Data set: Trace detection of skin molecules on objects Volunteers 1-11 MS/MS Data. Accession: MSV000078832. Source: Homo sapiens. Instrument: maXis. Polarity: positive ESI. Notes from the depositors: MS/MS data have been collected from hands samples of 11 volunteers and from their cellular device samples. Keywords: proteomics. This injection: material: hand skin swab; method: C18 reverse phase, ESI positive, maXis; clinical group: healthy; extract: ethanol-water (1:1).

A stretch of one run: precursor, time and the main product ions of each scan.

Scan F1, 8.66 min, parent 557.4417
191.1233|6%  222.1409|6%  226.9522|9%  240.7699|8%  243.9404|6%  309.1372|6%  319.2512|5%  352.9063|5%  354.9178|5%  355.9340|5%  413.9973|6%  496.4029|8%  546.2359|6%  552.2534|5%  552.8143|6%  553.8951|16%  554.3767|9%  554.3824|7%  554.5506|8%  554.8713|8%  555.3909|7%  557.4371|100%

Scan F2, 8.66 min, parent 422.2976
90.9814|26%  125.8529|25%  157.0004|41%  158.9654|34%  182.0876|11%  216.9250|41%  226.9505|42%  285.1739|33%  308.9100|26%  349.2640|29%  352.8974|20%  353.0618|25%  365.3307|27%  374.2995|28%  376.3215|27%  377.3107|27%  411.8997|28%  416.1245|40%  416.2665|20%  420.0407|19%  420.2981|36%  422.2983|100%

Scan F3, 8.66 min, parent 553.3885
115.1084|39%  173.1530|54%  216.9163|56%  226.9600|100%  294.9355|74%  323.9735|41%  352.8862|81%  355.1989|50%  366.9633|54%  369.1841|50%  390.2889|60%  412.1176|43%  427.0563|41%  433.4341|50%  461.1674|47%  508.0447|44%  535.3807|69%  535.4449|54%  536.4581|54%  550.3994|49%  551.3843|86%  551.6392|39%

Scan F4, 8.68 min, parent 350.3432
97.0964|26%  167.1499|19%  184.1680|11%  209.1570|16%  212.2055|28%  216.9191|25%  219.2158|32%  235.1341|15%  303.3180|39%  313.8971|4%  321.3120|23%  321.3583|27%  331.1835|23%  333.3006|23%  350.3410|100%

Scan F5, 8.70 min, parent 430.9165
90.9752|99%  158.9620|69%  158.9804|22%  160.9652|27%  184.1196|22%  184.1763|21%  219.1660|20%  226.9505|100%  226.9795|30%  263.1249|19%  294.9221|27%  311.3018|26%  320.2935|26%  320.8526|28%  357.3652|17%  360.3265|21%  362.9021|24%  362.9272|35%  369.3028|24%  429.2130|19%  429.3247|32%  429.3696|22%

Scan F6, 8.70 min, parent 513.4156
82.9706|8%  129.8808|5%  158.9602|5%  174.9400|5%  226.9494|6%  229.2912|5%  254.8768|5%  262.8636|5%  262.8862|4%  269.0782|4%  310.1314|6%  351.2855|6%  359.1873|4%  360.3190|5%  406.3244|4%  418.2128|7%  510.1183|5%  510.3474|8%  511.1609|3%  511.3273|5%  511.7456|6%  513.4099|100%

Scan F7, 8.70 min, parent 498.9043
90.9768|38%  109.0575|16%  158.9637|22%  165.0380|7%  176.9846|15%  226.9505|100%  247.2382|16%  252.8740|6%  267.1438|15%  362.9269|40%  412.0453|18%  456.8428|9%  457.2510|11%  466.8099|14%  490.0736|9%  492.2775|12%  494.4333|6%  496.3412|7%  496.3766|9%  496.7489|5%  497.3032|15%  497.3786|30%

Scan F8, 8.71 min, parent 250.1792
161.9533|31%  184.9139|10%  218.1602|4%  233.2655|34%  250.1783|100%

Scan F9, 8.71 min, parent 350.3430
109.1011|20%  151.1792|6%  189.1133|6%  195.1838|24%  198.1823|17%  203.2484|15%  222.8025|14%  235.1221|15%  260.8586|7%  279.2370|20%  306.1618|14%  321.3260|15%  324.2208|7%  331.2200|19%  350.3389|100%

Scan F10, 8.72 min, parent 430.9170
90.9760|23%  114.0910|9%  119.0143|13%  139.0660|11%  139.1082|11%  158.9648|31%  159.1162|12%  178.9989|13%  186.1388|12%  198.9984|10%  226.9504|100%  227.9568|9%  285.2453|9%  338.3387|11%  362.9254|14%  363.9608|9%  365.1190|14%  382.3586|9%  393.3451|9%  428.2709|11%  429.2346|10%  430.9174|10%

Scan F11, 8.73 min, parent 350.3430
165.1278|14%  170.1543|17%  171.1000|22%  190.1709|16%  212.1888|22%  216.9228|15%  247.8959|16%  263.9779|11%  280.2523|14%  280.2856|6%  304.9597|18%  305.1299|14%  309.3445|5%  321.3203|15%  333.3163|16%  350.3437|100%

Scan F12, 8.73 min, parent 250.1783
248.2468|20%  250.1793|100%

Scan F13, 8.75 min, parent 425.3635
90.9724|16%  137.1312|12%  158.9662|13%  162.8996|15%  184.8851|12%  226.1769|13%  288.1489|10%  288.9090|16%  301.1761|20%  309.2824|11%  359.1476|10%  360.3359|17%  422.3166|10%  422.4801|14%  423.2245|11%  423.2818|11%  423.3104|19%  425.3611|100%

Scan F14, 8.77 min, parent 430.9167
158.9657|56%  222.1805|14%  226.8981|20%  226.9536|100%  228.9521|12%  239.8092|16%  243.2029|15%  278.8960|11%  294.9438|12%  295.1010|12%  298.2422|16%  311.3177|12%  344.3544|18%  360.3771|12%  365.1235|11%  369.3082|20%  375.7534|17%  387.2752|13%  428.3005|14%  428.3787|12%  429.3242|29%  429.3626|12%

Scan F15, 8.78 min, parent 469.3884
128.9560|19%  133.9818|6%  177.1732|11%  200.9580|13%  265.9611|20%  304.0960|13%  325.3010|7%  336.9396|13%  360.3112|19%  360.3469|19%  371.8926|2%  379.3745|14%  416.6501|11%  425.3298|9%  425.8221|11%  427.2852|20%  469.3840|100%

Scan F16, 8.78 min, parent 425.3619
158.9660|22%  173.1303|22%  235.1231|17%  252.8750|24%  278.2155|11%  281.9901|4%  313.1768|16%  315.1686|18%  366.4053|23%  376.9340|12%  382.3204|9%  384.1815|27%  397.2091|29%  398.4150|16%  420.6870|13%  423.3059|26%  423.3918|24%  425.3557|100%

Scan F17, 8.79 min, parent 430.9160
90.9779|18%  149.1006|17%  158.9621|100%  159.1260|21%  205.0786|15%  212.1739|14%  226.9520|84%  229.1919|19%  294.9401|17%  306.8618|12%  311.3024|11%  320.8669|11%  338.3416|13%  355.3380|15%  362.9250|18%  363.9373|17%  365.1487|15%  373.1388|15%  388.3517|15%  411.3660|15%  428.2330|18%  429.3120|12%

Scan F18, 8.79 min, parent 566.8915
128.9442|27%  137.1328|23%  158.9625|64%  162.9445|30%  183.0903|20%  226.9487|100%  227.9500|22%  294.9348|27%  301.2126|13%  320.8634|15%  360.3326|27%  362.9277|44%  362.9742|26%  406.3165|19%  430.9109|15%  516.5170|16%  518.6663|20%  532.8578|23%  541.1630|15%  565.2480|16%  565.2873|18%  565.3379|20%

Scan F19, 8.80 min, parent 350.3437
151.1231|23%  154.1626|25%  170.1462|30%  213.2036|26%  216.9181|19%  223.2065|30%  227.2150|30%  229.1678|16%  236.1236|25%  321.3151|27%  338.3819|4%  348.1873|20%  350.3394|100%

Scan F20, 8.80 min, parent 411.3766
159.1184|39%  170.1566|44%  177.1593|26%  179.1769|24%  201.0965|41%  252.2451|31%  268.2763|34%  289.7839|31%  322.3150|32%  338.3370|34%  348.3161|60%  358.3135|46%  366.3636|45%  367.3690|53%  371.1643|36%  376.3215|55%  377.3189|34%  393.3325|37%  395.2519|31%  409.2484|28%  409.3892|27%  411.3789|100%

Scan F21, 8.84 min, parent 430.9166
88.0406|13%  158.9635|73%  161.1724|13%  166.1670|18%  199.9814|22%  210.1944|17%  226.7448|19%  226.9523|100%  235.1286|19%  252.8681|20%  291.0688|20%  294.9465|26%  311.2993|15%  337.3258|20%  338.3347|18%  362.9368|13%  388.3496|16%  417.3029|11%  429.2384|13%  429.3291|12%  429.3703|15%  429.3991|11%

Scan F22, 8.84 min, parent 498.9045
90.9775|32%  158.9626|91%  180.9198|22%  182.9129|22%  184.8914|17%  226.9510|100%  226.9771|21%  227.9594|28%  250.1870|28%  250.8729|15%  294.1409|20%  295.9413|23%  320.8709|30%  344.8446|26%  362.9275|34%  363.9150|17%  364.9326|15%  383.2650|23%  428.2747|17%  430.9172|26%  434.3175|16%  497.2375|18%

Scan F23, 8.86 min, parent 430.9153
90.9770|28%  92.9786|9%  126.8346|13%  158.9641|26%  160.7988|5%  176.9848|11%  212.1973|12%  226.9166|12%  226.9514|100%  227.0533|3%  227.9535|9%  233.2324|10%  293.2716|6%  294.9384|11%  299.2692|10%  300.0714|11%  319.1594|6%  333.2977|16%  336.3182|7%  362.9132|10%  429.3041|9%  429.3603|9%

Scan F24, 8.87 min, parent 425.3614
84.9407|34%  131.1306|3%  218.9160|21%  220.9364|17%  221.8449|14%  288.1477|26%  336.3291|28%  357.9072|13%  377.2186|13%  385.2102|32%  385.3078|26%  423.3824|20%  425.3607|100%

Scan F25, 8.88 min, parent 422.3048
204.1882|34%  216.9243|55%  226.9454|100%  249.1843|51%  252.8806|51%  284.9964|63%  317.2826|32%  323.1763|37%  333.2432|58%  351.1889|76%  356.1372|34%  374.4195|33%  376.3230|57%  381.3360|41%  384.1959|20%  387.2583|36%  388.7588|29%  392.3828|63%  415.3507|68%  420.2708|74%  420.3144|26%

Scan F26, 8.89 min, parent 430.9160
90.9765|28%  91.9839|8%  92.9843|9%  157.9064|12%  158.9618|30%  163.8495|8%  168.9833|8%  184.8841|10%  226.9503|100%  227.9469|9%  228.9479|8%  295.0894|12%  304.2369|14%  311.2953|10%  319.2301|12%  320.8632|7%  338.3414|8%  339.2200|10%  360.3189|8%  362.9286|9%  385.2136|10%  429.2910|9%

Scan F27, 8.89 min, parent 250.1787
211.0137|10%  250.1784|100%

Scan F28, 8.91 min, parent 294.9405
90.9778|19%  158.9628|41%  158.9900|20%  213.0965|20%  226.9514|100%  227.2632|9%  229.0507|4%  254.2996|18%  293.2070|23%

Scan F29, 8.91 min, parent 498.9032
90.9778|13%  99.1337|11%  116.0838|13%  121.0099|15%  140.1445|13%  158.9633|28%  182.8941|14%  204.1543|14%  226.9509|100%  227.9623|18%  252.8744|12%  297.9908|12%  313.2922|14%  325.3504|14%  362.9254|14%  363.9568|12%  430.9176|13%  453.1146|12%  478.5676|16%  496.3686|13%  497.3129|11%  497.3766|15%

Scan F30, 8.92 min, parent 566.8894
90.9797|26%  125.9626|24%  132.9888|24%  152.8986|20%  156.9883|19%  158.9626|69%  173.1534|19%  226.9096|24%  226.9493|100%  227.9552|31%  254.1823|21%  294.9378|39%  296.9891|18%  362.9210|78%  363.9340|24%  428.9006|21%  430.9097|31%  498.5999|25%  531.8719|24%  532.8723|24%  564.8618|23%  565.3764|21%

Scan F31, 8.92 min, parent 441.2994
90.9740|10%  107.9659|20%  149.9787|3%  207.1261|21%  212.1974|8%  218.2369|7%  226.9485|16%  268.9547|23%  271.3115|21%  285.2551|27%  313.1302|19%  315.1537|14%  340.2617|13%  370.3131|13%  394.4343|20%  395.3156|13%  399.1011|14%  400.2542|18%  437.1489|20%  438.4389|7%  441.3003|100%

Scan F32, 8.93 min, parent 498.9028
125.0957|14%  136.9327|22%  138.1316|14%  158.9624|43%  184.8925|16%  226.9495|100%  226.9933|19%  227.9516|13%  248.9395|15%  252.8739|13%  297.2495|13%  362.8570|13%  362.9260|28%  364.9285|18%  365.7687|13%  403.7351|12%  430.9061|22%  432.2721|12%  441.3111|11%  447.9093|13%  457.3365|18%  496.3139|15%

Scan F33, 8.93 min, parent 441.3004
90.9778|29%  258.0397|19%  270.8791|19%  315.1489|14%  316.1534|19%  326.1076|30%  363.1715|20%  371.1592|22%  372.0602|13%  387.1292|29%  392.3906|26%  435.9601|8%  436.4378|18%  437.2859|15%  439.3220|15%  441.2970|100%

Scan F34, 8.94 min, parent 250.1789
229.0415|100%

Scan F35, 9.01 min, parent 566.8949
90.9737|17%  158.9625|44%  179.1499|17%  200.8958|20%  210.0898|17%  226.9489|100%  227.9675|17%  235.2437|23%  294.9472|19%  306.8960|18%  344.3450|23%  362.9167|19%  387.2689|20%  406.3317|18%  430.9076|34%  522.4360|26%  523.4274|27%  530.7835|17%  553.1738|21%  560.4763|20%  561.3525|20%  564.9347|22%

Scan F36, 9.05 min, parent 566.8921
90.9759|15%  158.9667|16%  194.9424|14%  226.9518|100%  227.0173|22%  228.9512|15%  233.9132|16%  252.9976|15%  259.0312|15%  294.9412|24%  307.2245|14%  339.1801|15%  362.9199|25%  429.6668|18%  430.9112|49%  498.8906|18%  509.3554|15%  522.4149|14%  523.4335|34%  564.6102|17%  564.6669|17%  564.7426|19%

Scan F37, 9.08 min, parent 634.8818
90.9758|17%  158.9687|23%  158.9904|15%  173.1505|12%  224.9362|13%  226.9514|100%  227.9559|11%  228.8156|14%  250.1645|12%  277.1339|11%  300.2089|15%  362.9297|41%  404.3183|12%  406.3316|17%  430.9139|19%  470.8751|11%  498.9009|23%  512.7494|11%  631.8995|13%  632.4380|17%  633.1627|11%  634.8836|17%

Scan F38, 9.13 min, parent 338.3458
97.1023|48%  114.0907|49%  115.0933|29%  126.1476|12%  135.1139|37%  149.1295|47%  153.1615|29%  163.1450|48%  184.1681|31%  185.8914|40%  202.8685|46%  209.1888|25%  226.2235|12%  229.1585|33%  278.0947|47%  303.9593|36%  304.3061|44%  321.3085|46%  321.9648|14%  322.2754|50%  323.2841|12%  338.3452|100%

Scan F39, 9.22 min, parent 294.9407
90.9756|100%  111.1403|20%  135.8897|21%  155.9756|22%  158.9656|55%  161.1547|7%  195.2396|22%  222.1413|9%  226.8795|13%  226.9498|86%  227.9442|14%  247.0759|18%  283.0791|6%  293.1456|20%

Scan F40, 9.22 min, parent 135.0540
75.5570|19%  114.6759|8%  135.0529|100%

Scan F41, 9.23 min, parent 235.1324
222.8265|100%  233.0532|46%

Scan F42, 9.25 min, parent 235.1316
107.9700|38%  186.0953|42%  192.1451|43%  235.1325|100%

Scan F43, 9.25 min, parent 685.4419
140.9603|52%  158.9781|52%  216.9167|57%  221.1405|60%  226.9511|100%  305.1574|55%  336.8802|53%  375.2321|66%  430.2773|66%  461.3008|73%  509.3242|61%  566.8859|75%  574.1017|61%  631.4407|61%  643.1038|61%  649.3275|58%  660.4126|56%  667.1405|69%  667.7931|58%  668.6311|62%  673.4482|56%  682.4589|66%

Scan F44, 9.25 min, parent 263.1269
120.0339|77%  165.9261|98%  175.1139|57%  261.1257|100%

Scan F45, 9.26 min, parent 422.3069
90.9778|56%  107.9659|100%  145.9411|54%  179.1532|54%  183.9095|62%  216.9138|28%  226.9395|58%  232.1160|52%  244.9049|48%  289.1548|38%  290.9331|28%  311.1168|45%  341.2603|46%  343.9587|41%  359.0107|52%  374.3042|54%  375.1589|49%  376.3116|46%  378.9823|58%  381.3594|44%  420.2373|75%  420.3026|63%

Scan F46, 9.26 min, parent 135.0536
82.8891|18%  105.9847|18%  117.9617|9%  119.9400|22%  135.0545|100%

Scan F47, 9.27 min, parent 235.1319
235.1323|100%  235.2135|10%

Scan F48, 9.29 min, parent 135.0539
75.9656|16%  83.6079|53%  121.0876|46%  135.0531|100%

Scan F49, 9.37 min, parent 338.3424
97.1007|100%  109.1055|66%  111.0797|62%  116.1074|67%  139.1457|49%  143.1151|80%  152.1520|49%  200.8656|54%  209.1865|77%  226.9546|84%  247.2606|62%  303.3017|28%  306.3713|39%  321.3202|74%

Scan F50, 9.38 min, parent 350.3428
123.0441|17%  137.1374|17%  151.1474|16%  181.1656|16%  184.1681|16%  199.1830|19%  203.1859|16%  216.9221|9%  224.1939|15%  238.2184|17%  269.9139|12%  305.2054|11%  311.1443|19%  321.3165|11%  322.3147|9%  327.9054|9%  333.3225|10%  334.0310|6%  348.2575|14%  350.3383|100%

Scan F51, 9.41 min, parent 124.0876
105.9662|48%  124.0867|100%

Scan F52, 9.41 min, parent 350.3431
92.0545|24%  95.0981|9%  97.1004|13%  181.1522|21%  191.0683|22%  203.1831|11%  284.9052|17%  303.3008|21%  309.3191|22%  311.1302|10%  321.3192|15%  325.7910|5%  348.0681|10%  350.3432|100%

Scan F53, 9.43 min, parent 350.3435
80.9469|12%  111.0836|8%  123.1170|10%  142.9388|16%  170.1618|10%  193.1940|10%  207.1716|10%  207.2060|10%  209.0768|12%  216.9223|10%  233.8096|17%  239.0973|13%  280.2350|12%  289.1376|8%  311.1480|4%  321.3226|13%  321.3552|13%  322.3150|11%  332.2960|5%  348.3394|12%  350.3436|100%

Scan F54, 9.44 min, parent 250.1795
212.0783|23%  229.0534|28%  250.1791|100%

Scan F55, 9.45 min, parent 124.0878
105.9530|53%  106.9576|18%  124.0874|100%

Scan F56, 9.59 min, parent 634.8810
90.9771|25%  92.9826|11%  99.0803|22%  158.9627|58%  216.0069|12%  221.7978|13%  226.9496|100%  227.0026|15%  292.9655|14%  298.9153|12%  324.8307|11%  362.9302|46%  411.2755|13%  430.9147|26%  431.9141|20%  434.8775|12%  498.9088|25%  566.2757|14%  609.4119|11%  619.2067|18%  632.0411|16%  634.8843|12%

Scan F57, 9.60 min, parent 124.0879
105.9563|53%  124.0850|100%

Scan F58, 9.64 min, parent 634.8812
90.9768|12%  120.9880|16%  158.9628|36%  158.9931|11%  185.0872|14%  226.9533|100%  227.9502|12%  242.9323|14%  250.1868|13%  297.2015|12%  351.3342|12%  362.9259|33%  362.9679|12%  406.3333|21%  422.8771|11%  430.9147|38%  431.9258|12%  498.9079|12%  566.9246|13%  609.4012|12%  614.4194|14%  633.0606|12%

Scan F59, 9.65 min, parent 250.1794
137.0561|59%  182.8966|47%  184.0173|53%  221.9249|46%  233.1351|51%  250.1782|100%

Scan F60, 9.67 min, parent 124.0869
105.9522|54%  105.9765|29%  124.0874|100%
